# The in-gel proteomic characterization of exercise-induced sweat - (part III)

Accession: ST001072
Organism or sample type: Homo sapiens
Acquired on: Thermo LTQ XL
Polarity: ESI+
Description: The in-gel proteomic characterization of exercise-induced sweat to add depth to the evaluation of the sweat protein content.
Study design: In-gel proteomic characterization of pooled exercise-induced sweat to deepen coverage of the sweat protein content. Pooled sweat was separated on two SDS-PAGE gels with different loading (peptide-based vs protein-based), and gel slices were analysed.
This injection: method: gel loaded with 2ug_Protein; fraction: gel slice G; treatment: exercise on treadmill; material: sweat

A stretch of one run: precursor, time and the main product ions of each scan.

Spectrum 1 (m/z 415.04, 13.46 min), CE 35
	301.00|3
	320.27|1
	320.98|3
	327.01|100
	344.77|12
	396.82|8
	397.79|1
	399.03|5
	414.95|1

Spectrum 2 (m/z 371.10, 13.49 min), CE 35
	128.99|3
	146.94|4
	259.13|2
	266.97|1
	277.01|2
	281.15|1
	282.12|2
	283.10|1
	352.92|10
	355.11|100
	362.10|1
	370.91|1

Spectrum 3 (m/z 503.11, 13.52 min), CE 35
	221.07|13
	265.05|3
	281.08|100
	298.45|10
	341.15|14
	388.89|8
	408.88|20
	409.88|3
	415.19|31
	426.80|7
	466.83|5
	484.76|39
	485.75|5
	502.90|7

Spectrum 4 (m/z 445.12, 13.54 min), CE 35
	331.14|14
	333.19|3
	341.17|15
	350.86|10
	351.86|3
	368.94|3
	370.80|2
	371.97|3
	387.45|7
	398.90|2
	426.92|100
	427.87|9
	429.08|74
	444.77|12

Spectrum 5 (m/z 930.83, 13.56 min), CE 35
	679.63|11
	793.72|8
	794.86|20
	797.76|7
	816.15|34
	816.94|100
	834.84|11
	835.89|19
	836.85|80
	854.56|9
	873.50|8
	911.81|9
	912.84|85
	913.88|14

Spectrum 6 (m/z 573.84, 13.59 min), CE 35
	458.95|100
	459.97|27
	477.87|4
	479.19|32
	480.01|23
	516.56|10
	545.93|4
	553.14|5
	554.43|16
	555.05|77
	555.90|43
	557.06|14
	564.67|7
	573.67|17

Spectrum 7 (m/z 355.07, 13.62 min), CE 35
	267.01|100
	269.08|2
	284.89|17
	336.85|2
	339.16|4

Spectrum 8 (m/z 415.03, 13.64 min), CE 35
	300.88|3
	320.75|2
	326.98|100
	344.22|2
	344.88|9
	396.90|10
	399.13|4
	414.90|1

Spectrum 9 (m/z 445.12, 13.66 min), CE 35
	309.02|2
	331.08|11
	341.14|10
	350.87|8
	351.84|2
	371.99|3
	387.23|7
	408.71|4
	419.81|2
	426.97|100
	428.23|15
	429.10|49
	442.78|2
	444.81|10

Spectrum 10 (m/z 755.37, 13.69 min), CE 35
	424.90|7
	590.08|5
	618.93|100
	635.71|7
	640.02|7
	640.94|32
	658.82|6
	660.84|51
	661.80|38
	678.43|5
	679.59|9
	734.69|7
	736.77|76
	737.83|29

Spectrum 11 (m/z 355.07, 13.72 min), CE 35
	267.10|100
	269.05|2
	284.93|16
	336.93|2
	339.22|4

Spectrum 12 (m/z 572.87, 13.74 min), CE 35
	436.54|6
	457.54|7
	458.41|5
	459.05|63
	476.71|4
	477.76|8
	478.91|21
	496.81|4
	515.28|5
	553.87|10
	554.94|100
	555.87|10
	564.29|4
	572.94|12

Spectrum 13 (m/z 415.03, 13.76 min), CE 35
	300.95|3
	321.05|4
	327.03|100
	344.28|6
	344.97|6
	396.94|11
	399.04|5
	414.87|2

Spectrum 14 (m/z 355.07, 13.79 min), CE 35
	267.03|100
	269.02|1
	284.88|16
	336.85|2
	339.14|4

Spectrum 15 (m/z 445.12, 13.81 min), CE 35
	159.04|3
	331.08|11
	341.18|8
	351.02|13
	351.92|3
	387.25|16
	387.86|7
	390.70|3
	424.74|3
	426.91|100
	427.84|4
	429.08|89
	435.80|3
	444.99|12

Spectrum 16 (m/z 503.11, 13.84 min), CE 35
	221.09|10
	265.02|4
	281.05|100
	298.33|7
	341.02|10
	366.76|3
	388.76|10
	409.04|14
	415.15|35
	426.51|3
	466.97|6
	484.90|35
	485.97|5
	502.81|5

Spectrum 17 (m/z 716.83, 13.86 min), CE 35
	528.89|6
	580.28|3
	581.08|4
	601.89|19
	602.90|22
	620.94|7
	622.92|100
	639.13|6
	639.97|13
	640.69|9
	674.86|4
	697.86|10
	698.90|19
	716.74|4

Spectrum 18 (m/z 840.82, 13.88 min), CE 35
	704.95|19
	709.03|14
	725.73|34
	726.84|100
	746.00|17
	746.99|52
	812.51|31
	817.12|34
	819.70|19
	820.87|48
	822.04|36
	822.75|86
	823.92|57
	824.69|52

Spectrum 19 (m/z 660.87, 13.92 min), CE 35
	523.90|9
	524.98|17
	528.90|10
	545.78|25
	546.94|74
	564.67|11
	565.93|16
	566.99|81
	584.28|6
	642.01|26
	642.93|100
	643.93|6
	650.98|8
	660.80|21

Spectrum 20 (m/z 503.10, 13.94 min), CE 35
	159.02|4
	221.18|7
	265.05|4
	281.10|100
	298.77|8
	340.98|8
	388.96|12
	409.04|14
	415.14|27
	426.85|4
	484.79|28
	485.74|4
	492.94|7
	502.83|4

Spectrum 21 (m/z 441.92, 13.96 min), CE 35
	158.98|19
	328.09|12
	346.76|12
	347.84|26
	397.02|9
	400.86|11
	406.00|7
	412.16|12
	422.22|11
	423.10|100
	423.96|73
	424.78|32
	432.09|10
	432.84|57

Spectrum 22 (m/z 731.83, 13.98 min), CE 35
	596.17|17
	617.00|100
	617.97|35
	635.20|13
	636.94|42
	637.90|85
	654.53|13
	656.12|13
	658.81|10
	686.62|11
	710.92|71
	713.09|46
	713.97|51
	722.35|11

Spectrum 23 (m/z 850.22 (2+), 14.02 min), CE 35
	713.71|14
	735.71|85
	736.86|8
	753.69|8
	755.79|20
	756.76|19
	823.70|21
	825.64|23
	826.59|38
	829.35|35
	831.67|36
	832.30|29
	832.93|46
	834.28|100

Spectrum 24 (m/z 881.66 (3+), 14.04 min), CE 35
	746.05|13
	766.77|89
	767.90|33
	785.64|12
	786.81|27
	787.86|19
	848.43|38
	855.33|14
	858.33|49
	860.62|29
	862.54|100
	863.84|64
	864.66|41
	865.51|25

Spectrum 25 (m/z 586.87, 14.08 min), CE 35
	398.95|4
	450.97|7
	472.20|19
	473.01|15
	492.27|23
	493.00|100
	529.55|9
	550.98|5
	568.77|87
	569.77|13
	573.64|6
	575.58|11
	576.72|8
	586.78|21

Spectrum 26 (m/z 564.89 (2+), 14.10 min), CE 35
	429.19|25
	450.46|35
	451.10|75
	468.84|32
	469.99|12
	470.98|60
	507.54|20
	528.97|20
	545.38|31
	546.30|55
	547.03|100
	547.81|13
	556.31|10
	564.70|18

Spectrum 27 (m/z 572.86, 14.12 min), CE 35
	437.08|10
	458.28|25
	459.10|99
	478.13|8
	479.10|28
	515.19|10
	549.32|7
	552.91|13
	554.09|29
	554.91|100
	555.95|15
	562.94|11
	563.82|17
	572.79|10

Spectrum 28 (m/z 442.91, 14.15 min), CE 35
	307.06|35
	348.49|8
	349.12|16
	400.73|7
	410.83|8
	412.24|8
	412.99|7
	423.00|9
	424.11|24
	424.98|100
	426.01|14
	433.21|22
	434.07|17
	442.88|7

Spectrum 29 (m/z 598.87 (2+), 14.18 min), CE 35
	483.96|27
	485.00|54
	504.85|35
	541.09|21
	541.87|17
	550.48|18
	574.58|13
	579.08|17
	580.18|47
	580.92|100
	581.88|41
	588.17|23
	589.34|33
	598.83|17

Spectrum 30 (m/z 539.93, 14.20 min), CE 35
	425.03|5
	425.96|3
	444.20|4
	445.07|6
	445.91|17
	482.36|6
	509.29|5
	516.65|3
	521.11|12
	521.89|28
	522.71|100
	530.59|7
	531.31|5
	539.98|10

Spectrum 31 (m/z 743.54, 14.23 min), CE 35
	606.91|26
	628.88|30
	629.85|9
	646.47|9
	648.87|100
	649.88|16
	666.44|16
	667.71|9
	683.40|9
	686.11|9
	724.78|56
	725.67|34
	726.47|17
	728.26|8

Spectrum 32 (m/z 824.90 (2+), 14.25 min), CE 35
	709.97|20
	710.87|44
	730.90|22
	795.76|32
	799.69|26
	802.06|10
	803.21|17
	803.90|27
	805.88|52
	806.83|43
	807.58|34
	808.85|100
	809.74|19
	810.52|16

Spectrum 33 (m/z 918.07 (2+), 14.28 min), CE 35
	781.78|19
	803.30|18
	803.93|73
	821.68|10
	823.98|14
	879.97|8
	883.58|33
	888.40|44
	893.70|87
	896.03|70
	897.95|100
	899.20|24
	900.38|77
	904.00|40

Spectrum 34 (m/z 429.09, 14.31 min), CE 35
	293.08|11
	315.05|4
	318.96|5
	334.97|5
	341.07|100
	357.66|1
	358.63|11
	371.70|8
	372.45|2
	410.83|8

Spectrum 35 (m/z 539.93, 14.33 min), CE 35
	424.89|4
	426.10|9
	445.03|7
	445.99|29
	462.37|5
	482.30|4
	483.06|10
	500.96|3
	521.04|23
	522.03|48
	522.84|100
	530.33|15
	531.10|7
	539.75|15

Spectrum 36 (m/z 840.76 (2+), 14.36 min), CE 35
	725.74|22
	726.89|37
	746.84|15
	812.59|14
	815.36|36
	816.19|22
	817.67|18
	818.61|43
	819.48|29
	820.93|51
	822.33|100
	823.03|20
	824.42|26
	826.79|12

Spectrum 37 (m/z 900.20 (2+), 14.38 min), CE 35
	785.59|65
	805.85|19
	868.09|39
	870.24|22
	870.84|39
	872.70|41
	874.23|95
	878.71|85
	879.73|60
	880.48|100
	881.16|48
	881.84|36
	882.84|61
	884.22|27

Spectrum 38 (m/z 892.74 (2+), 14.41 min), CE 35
	756.93|36
	778.15|49
	778.97|50
	798.87|31
	864.65|100
	865.64|29
	869.06|34
	869.95|65
	870.95|34
	872.18|66
	874.19|61
	874.85|73
	876.04|37
	876.66|47

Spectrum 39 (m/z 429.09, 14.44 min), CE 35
	208.98|2
	293.11|12
	315.04|4
	318.95|5
	335.00|5
	341.03|100
	357.89|4
	358.81|9
	371.91|8
	410.94|7
	411.93|1
	419.40|3
	420.27|1
	428.80|1

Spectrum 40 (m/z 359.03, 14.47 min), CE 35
	268.03|8
	269.01|22
	270.00|25
	270.94|10
	288.08|4
	327.06|7
	329.76|13
	337.90|17
	340.41|7
	341.04|100
	342.17|9
	350.00|15
	350.86|29
	359.02|5

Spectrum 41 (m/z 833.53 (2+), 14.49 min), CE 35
	696.92|87
	718.94|69
	738.83|34
	797.12|16
	802.16|21
	806.10|16
	806.80|17
	809.03|22
	813.94|40
	814.81|24
	815.64|44
	816.63|100
	817.60|43
	818.48|16

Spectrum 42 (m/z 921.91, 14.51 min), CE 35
	785.95|15
	807.12|40
	807.89|29
	827.86|20
	861.70|14
	895.41|26
	898.63|33
	899.54|58
	900.53|87
	901.88|31
	903.39|100
	904.08|73
	905.13|93
	906.33|61

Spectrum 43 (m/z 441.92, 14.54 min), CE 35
	159.02|21
	327.09|15
	347.00|15
	397.95|11
	411.38|26
	412.43|15
	422.50|15
	423.12|51
	423.96|100
	424.94|27
	431.32|14
	432.59|47
	433.52|27
	441.81|15

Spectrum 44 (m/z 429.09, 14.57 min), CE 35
	208.99|1
	293.12|15
	315.03|6
	319.00|6
	334.95|6
	341.01|100
	357.61|3
	358.54|9
	371.63|8
	372.30|3
	410.94|8
	412.06|1
	419.55|3
	420.44|1

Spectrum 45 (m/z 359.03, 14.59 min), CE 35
	268.02|7
	269.06|21
	270.07|27
	271.05|13
	286.99|6
	327.02|9
	329.76|9
	337.84|25
	340.42|16
	341.07|100
	342.05|11
	349.68|10
	350.72|29
	351.43|6

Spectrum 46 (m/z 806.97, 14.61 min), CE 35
	692.98|51
	712.86|39
	748.39|19
	781.96|25
	783.34|23
	784.31|22
	785.18|26
	786.21|100
	787.01|47
	787.71|18
	788.99|96
	790.28|100
	791.17|62
	791.94|38

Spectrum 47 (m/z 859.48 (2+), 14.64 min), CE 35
	744.80|45
	745.82|12
	764.84|35
	765.82|12
	830.02|16
	833.22|17
	837.17|67
	839.11|90
	839.80|14
	840.82|88
	841.59|25
	842.28|86
	843.70|100
	845.56|12

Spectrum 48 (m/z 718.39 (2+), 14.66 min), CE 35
	447.36|4
	544.30|4
	562.44|32
	603.75|5
	604.94|3
	623.86|3
	624.98|7
	657.56|4
	658.50|32
	682.40|3
	683.50|8
	700.45|100
	701.65|13
	708.53|3

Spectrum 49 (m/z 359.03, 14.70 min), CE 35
	267.94|7
	269.02|19
	270.09|30
	271.09|9
	287.01|6
	327.03|10
	329.87|6
	337.82|24
	340.99|100
	342.01|7
	349.80|16
	350.70|34
	351.46|7
	358.80|6

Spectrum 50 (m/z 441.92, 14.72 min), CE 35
	158.92|17
	327.95|10
	347.93|13
	384.63|10
	393.01|16
	411.12|22
	412.17|24
	422.98|76
	423.96|100
	424.97|23
	427.31|12
	431.47|18
	432.32|41
	432.95|55

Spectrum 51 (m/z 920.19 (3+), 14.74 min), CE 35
	783.91|10
	805.63|41
	825.58|14
	876.67|9
	884.10|10
	890.01|36
	894.49|14
	895.60|32
	897.36|33
	898.37|35
	901.44|100
	902.43|55
	904.05|29
	905.76|25

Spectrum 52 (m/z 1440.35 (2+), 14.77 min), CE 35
	881.60|11
	988.90|40
	1274.97|21
	1324.66|56
	1325.60|34
	1345.33|12
	1346.51|15
	1360.44|10
	1378.25|26
	1400.86|16
	1402.43|56
	1414.49|100
	1422.32|50

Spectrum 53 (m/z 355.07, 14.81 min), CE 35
	267.01|100
	268.92|2
	284.93|16
	336.88|3
	339.13|4

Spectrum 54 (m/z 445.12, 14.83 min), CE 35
	316.21|5
	331.13|18
	341.17|17
	351.06|19
	378.91|5
	387.21|19
	387.86|10
	426.86|100
	428.07|17
	429.05|84
	434.93|7
	436.01|14
	437.16|4
	444.94|7

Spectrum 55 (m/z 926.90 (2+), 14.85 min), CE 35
	789.88|5
	790.79|6
	812.20|7
	812.81|36
	832.61|7
	891.01|5
	898.95|23
	903.20|29
	904.79|100
	906.14|9
	908.49|43
	909.67|47
	911.03|30
	926.75|5

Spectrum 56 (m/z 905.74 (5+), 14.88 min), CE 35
	791.23|15
	791.92|18
	811.08|11
	874.66|21
	876.91|10
	880.00|33
	880.68|37
	881.60|20
	882.52|11
	883.53|56
	885.55|43
	887.58|77
	888.65|100
	889.43|51

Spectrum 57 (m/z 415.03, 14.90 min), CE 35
	300.90|5
	321.15|2
	327.00|100
	328.95|1
	344.02|1
	344.88|11
	387.38|1
	396.34|4
	397.01|13
	398.25|3
	399.22|3
	405.25|1
	405.96|2
	414.83|1

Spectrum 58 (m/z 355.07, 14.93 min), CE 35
	267.01|100
	269.00|2
	284.97|17
	336.95|3
	339.19|5

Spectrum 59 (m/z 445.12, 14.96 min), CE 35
	331.05|12
	341.17|15
	350.95|7
	371.91|6
	387.40|33
	388.46|5
	394.90|5
	418.33|4
	426.81|72
	427.79|8
	429.14|100
	435.04|6
	436.08|11
	444.99|7

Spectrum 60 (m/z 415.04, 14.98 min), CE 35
	301.08|4
	321.00|3
	327.05|100
	344.74|9
	387.15|2
	395.93|3
	397.01|17
	398.16|5
	399.11|4
	404.69|2
	405.63|3
	406.46|1
	414.96|2

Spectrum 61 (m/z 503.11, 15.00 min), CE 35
	221.07|7
	265.05|5
	281.05|100
	298.06|5
	298.87|5
	341.11|10
	388.86|8
	408.93|13
	415.14|27
	484.12|7
	484.98|31
	485.90|5
	493.64|15
	494.40|7

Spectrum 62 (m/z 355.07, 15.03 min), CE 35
	267.04|100
	269.04|2
	284.97|15
	336.37|1
	337.07|3
	339.10|5

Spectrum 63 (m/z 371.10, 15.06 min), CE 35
	129.04|3
	146.99|2
	240.70|1
	258.98|3
	282.13|2
	283.08|2
	340.63|7
	341.55|2
	352.38|3
	353.03|10
	355.05|100
	360.83|10
	361.75|10
	362.52|8

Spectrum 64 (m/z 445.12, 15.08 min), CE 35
	308.99|9
	331.05|28
	341.08|18
	350.99|17
	387.21|12
	387.97|10
	416.24|5
	426.79|93
	428.25|20
	429.10|100
	431.06|5
	435.59|19
	436.49|8
	445.04|5

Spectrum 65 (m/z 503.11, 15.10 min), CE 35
	221.10|11
	265.20|5
	281.05|100
	298.72|5
	341.10|12
	388.90|7
	408.93|10
	415.13|28
	445.88|4
	484.19|8
	485.06|34
	492.37|4
	493.53|17
	494.39|9

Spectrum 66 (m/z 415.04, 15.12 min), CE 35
	301.03|3
	321.01|3
	327.02|100
	344.16|2
	344.81|7
	384.05|2
	387.20|1
	396.26|4
	396.98|13
	398.03|3
	399.00|5
	405.35|2
	406.22|4
	415.03|2

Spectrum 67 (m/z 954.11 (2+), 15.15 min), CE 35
	679.38|22
	789.26|18
	817.86|28
	839.80|33
	857.74|22
	910.71|17
	921.36|17
	924.32|14
	932.10|38
	932.91|16
	935.45|80
	936.51|100
	937.64|18
	939.47|26

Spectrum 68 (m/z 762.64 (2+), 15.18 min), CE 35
	625.87|18
	626.90|24
	647.90|60
	648.93|64
	668.83|22
	702.39|19
	725.52|21
	742.54|33
	743.75|54
	744.52|100
	745.44|23
	746.44|30
	752.51|16
	753.29|14

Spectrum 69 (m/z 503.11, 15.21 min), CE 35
	221.13|10
	281.06|100
	298.71|11
	341.06|10
	388.81|8
	408.92|11
	415.16|39
	481.16|8
	484.34|7
	484.94|36
	485.92|8
	492.97|8
	493.82|14
	494.59|8

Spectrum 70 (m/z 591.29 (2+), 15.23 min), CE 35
	476.92|80
	495.06|40
	496.85|100
	518.27|39
	519.01|27
	550.40|32
	572.98|98
	573.91|68
	581.42|26
	582.34|65
	582.98|47
	687.50|27
	824.42|33
	1035.51|26

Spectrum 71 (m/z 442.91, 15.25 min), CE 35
	307.02|82
	323.11|11
	329.02|12
	348.02|8
	349.06|13
	398.98|8
	410.83|10
	421.53|9
	424.02|32
	424.98|100
	426.05|11
	433.08|12
	433.93|20
	442.84|16

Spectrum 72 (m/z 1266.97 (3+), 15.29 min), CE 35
	951.76|27
	968.73|18
	1016.69|28
	1043.28|16
	1129.56|25
	1152.07|55
	1152.89|62
	1185.49|32
	1217.38|30
	1230.62|16
	1232.07|47
	1245.21|50
	1247.53|100
	1249.26|28

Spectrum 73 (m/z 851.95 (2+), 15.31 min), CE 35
	714.76|22
	736.60|26
	737.63|88
	818.66|19
	821.10|63
	826.35|100
	829.29|62
	831.66|21
	833.26|100
	834.18|51
	834.90|48
	835.84|16
	836.51|77
	838.82|15

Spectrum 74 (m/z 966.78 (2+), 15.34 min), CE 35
	718.63|16
	830.84|19
	852.02|22
	852.80|26
	869.78|10
	872.80|18
	911.60|100
	935.29|13
	936.22|11
	943.91|73
	947.95|47
	948.66|48
	949.36|28
	950.98|16

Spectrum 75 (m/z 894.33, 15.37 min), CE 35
	757.80|10
	779.92|64
	796.29|6
	813.28|34
	840.13|9
	857.02|7
	862.67|13
	863.42|9
	870.40|28
	872.91|6
	873.62|100
	875.49|43
	876.28|48
	878.27|64

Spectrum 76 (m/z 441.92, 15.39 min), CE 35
	158.97|21
	326.99|18
	347.16|13
	348.02|26
	398.11|24
	406.16|16
	411.35|15
	422.34|20
	423.21|100
	424.06|87
	424.96|58
	431.66|21
	432.54|76
	441.93|12

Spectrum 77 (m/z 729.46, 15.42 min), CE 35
	431.36|15
	526.45|44
	530.35|20
	565.31|8
	583.37|24
	601.50|97
	614.86|35
	634.79|9
	698.64|10
	707.47|8
	710.71|36
	711.58|100
	712.61|14
	720.17|13

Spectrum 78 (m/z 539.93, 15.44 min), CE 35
	424.98|14
	444.89|14
	445.95|25
	479.53|10
	482.44|12
	495.12|11
	517.29|10
	518.93|10
	521.27|55
	522.25|61
	522.92|100
	528.97|10
	530.64|37
	531.41|24

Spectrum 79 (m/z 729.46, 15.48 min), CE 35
	431.33|12
	508.44|10
	526.50|33
	530.42|22
	583.37|26
	601.38|100
	615.05|19
	634.80|9
	692.86|9
	707.30|9
	708.09|9
	711.02|57
	711.68|69
	712.45|13

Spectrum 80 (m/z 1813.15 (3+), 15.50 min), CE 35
	1163.97|58
	1648.16|22
	1760.63|59
	1774.21|100
	1777.79|47

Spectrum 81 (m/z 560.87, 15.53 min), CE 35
	293.05|13
	424.90|12
	446.15|15
	446.97|24
	466.07|17
	466.99|32
	500.35|17
	503.85|17
	541.22|13
	542.22|54
	543.16|100
	550.43|13
	551.51|41
	552.49|15

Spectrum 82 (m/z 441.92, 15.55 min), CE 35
	159.04|28
	346.94|19
	348.04|24
	396.46|16
	397.26|17
	398.12|18
	423.07|100
	423.97|89
	425.09|35
	427.42|12
	431.63|17
	432.56|45
	433.47|15
	442.03|13

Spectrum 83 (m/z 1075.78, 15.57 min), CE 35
	947.61|6
	960.78|16
	973.80|57
	977.74|6
	981.73|6
	1015.45|5
	1026.89|6
	1039.54|5
	1045.52|10
	1046.30|7
	1049.69|6
	1054.64|8
	1057.41|100
	1058.51|30

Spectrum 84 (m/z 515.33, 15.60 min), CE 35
	175.08|52
	225.10|16
	242.17|45
	257.18|65
	274.26|18
	341.18|18
	480.37|46
	481.48|67
	485.02|15
	496.87|69
	497.74|77
	498.46|100
	505.10|15
	505.96|39

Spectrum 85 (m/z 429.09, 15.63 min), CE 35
	209.02|2
	293.05|29
	315.13|10
	319.10|5
	333.09|1
	335.05|4
	341.06|100
	358.10|6
	358.84|8
	371.81|2
	392.87|2
	410.35|2
	410.99|9
	420.02|2

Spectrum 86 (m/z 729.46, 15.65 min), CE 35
	431.35|11
	498.50|7
	526.40|39
	530.44|16
	565.56|11
	583.45|16
	593.16|7
	601.44|72
	614.81|17
	707.23|9
	710.68|17
	711.59|100
	712.65|10
	719.99|8

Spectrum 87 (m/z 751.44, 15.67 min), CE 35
	424.40|2
	495.49|2
	605.51|4
	623.42|100
	636.52|2
	637.14|7
	687.47|3
	712.79|3
	720.76|2
	730.72|2
	732.58|3
	733.46|15
	734.51|2
	737.51|2

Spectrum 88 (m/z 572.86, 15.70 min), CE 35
	444.19|7
	445.36|60
	457.92|18
	458.93|100
	479.06|36
	515.47|14
	550.53|8
	552.85|11
	554.15|27
	554.94|65
	555.86|20
	560.50|8
	563.24|14
	564.19|17

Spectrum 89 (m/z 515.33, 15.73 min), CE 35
	175.06|47
	225.14|12
	242.18|39
	257.20|53
	274.14|12
	341.21|21
	367.21|8
	368.35|12
	480.38|49
	481.35|61
	496.58|19
	497.38|50
	498.36|100
	505.57|14

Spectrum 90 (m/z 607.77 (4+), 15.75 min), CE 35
	492.98|54
	494.03|24
	513.74|24
	571.67|28
	578.23|22
	586.66|25
	588.34|26
	589.26|100
	590.18|92
	590.90|29
	594.51|34
	596.64|23
	598.68|79
	797.96|25

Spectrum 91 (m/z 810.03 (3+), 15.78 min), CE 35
	606.42|9
	695.84|9
	716.90|7
	784.09|10
	789.28|6
	790.16|100
	791.74|24
	792.74|18
	795.56|17
	796.19|98
	798.16|7
	798.80|40
	890.84|9
	1087.17|6
